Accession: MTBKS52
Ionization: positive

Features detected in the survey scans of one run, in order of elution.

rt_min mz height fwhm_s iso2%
9.33 228.261 5.1e0 4 -
9.34 111.518 1.9e1 5 -
9.35 113.015 1.5e1 4 -
9.35 112.514 1.0e1 4 -
9.35 100.008 7.1e0 3 -
9.38 158.005 2.3e1 14 -
9.39 199.990 1.1e1 7 -
9.39 183.979 4.1e0 4 -
9.39 138.979 6.1e0 4 -
9.39 109.520 2.0e0 5 -
9.40 243.885 9.1e0 4 -
9.40 110.527 6.5e0 3 -
9.40 165.970 5.8e0 5 -
9.40 316.285 4.1e0 4 -
9.40 166.991 3.0e0 2 -
9.42 154.992 2.4e1 4 -
9.42 160.966 6.1e0 3 -
9.45 113.015 9.1e0 5 -
9.45 176.975 8.8e0 5 -
9.45 153.992 6.5e0 3 -
9.45 243.888 6.6e0 3 -
9.48 171.996 1.0e1 4 -
9.49 115.965 2.3e1 22 -
9.49 111.986 1.9e1 6 -
9.50 169.983 1.7e1 4 -
9.50 467.824 2.0e0 4 -
9.52 111.982 2.1e1 4 -
9.52 176.971 7.8e0 7 -
9.53 113.015 1.4e1 9 -
9.54 114.972 1.4e1 9 -
9.54 140.957 7.6e0 5 -
9.54 129.952 6.1e0 4 -
9.55 241.889 2.0e1 11 -
9.55 111.517 1.7e1 8 -
9.55 126.963 5.2e0 6 -
9.56 100.013 1.2e1 8 -
9.56 139.019 4.9e0 2 -
9.56 110.019 3.5e1 40 -
9.56 101.075 7.1e0 7 -
9.57 130.009 9.1e0 7 -
9.57 101.504 5.1e0 3 -
9.58 172.004 7.1e0 4 -
9.59 165.988 9.1e0 5 -
9.59 117.932 8.1e0 3 -
9.60 154.991 2.2e1 6 -
9.61 184.984 2.5e1 4 -
9.61 141.004 9.1e0 4 -
9.61 187.958 5.1e0 3 -
9.61 158.002 1.4e1 5 -
9.62 112.521 1.1e1 5 -
9.62 102.007 6.1e0 7 -
9.63 410.782 3.0e0 5 -
9.64 169.982 1.8e1 7 -
9.65 117.958 9.1e0 8 -
9.66 101.069 9.1e0 3 -
9.66 126.962 5.1e0 4 -
9.66 213.893 4.1e0 4 -
9.67 124.958 6.1e0 3 -
9.67 143.964 2.0e1 8 -
9.67 112.516 1.3e1 10 -
9.67 142.967 9.1e0 4 -
9.68 115.966 1.9e1 5 -
9.68 258.883 1.3e1 6 -
9.69 130.012 1.1e1 3 -
9.69 113.515 2.0e0 6 -
9.70 111.983 2.6e1 8 -
9.72 153.983 9.1e0 9 -
9.72 109.523 5.1e0 5 -
9.72 101.006 5.1e0 4 -
9.72 154.991 2.7e1 6 -
9.72 111.521 2.1e1 14 -
9.73 111.986 2.7e1 7 -
9.73 187.956 8.1e0 4 -
9.74 243.882 7.1e0 3 -
9.74 109.518 4.1e0 10 -
9.74 112.885 3.0e0 3 -
9.76 139.991 2.5e1 8 -
9.76 171.996 1.6e1 5 -
9.76 140.994 1.6e1 5 -
9.77 143.959 2.6e1 5 -
9.77 143.054 3.0e0 4 -
9.78 114.972 8.1e0 7 -
9.78 274.871 5.1e0 4 -
9.78 213.878 3.0e0 3 -
9.78 159.963 1.7e1 9 -
9.78 100.004 4.1e0 4 -
9.79 183.081 1.7e1 7 -
9.80 140.998 1.1e1 4 -
9.80 100.013 8.1e0 5 -
9.80 109.518 4.1e0 10 -
9.81 158.001 1.9e1 6 -
9.81 113.014 1.1e1 3 -
9.81 313.913 6.4e0 5 -
9.81 110.524 6.1e0 3 -
9.83 258.893 1.4e1 4 -
9.83 102.031 8.8e0 13 -
9.83 129.130 4.1e0 5 -
9.83 139.987 3.4e1 5 -
9.83 100.510 3.0e1 4 -
9.83 117.969 6.1e0 4 -
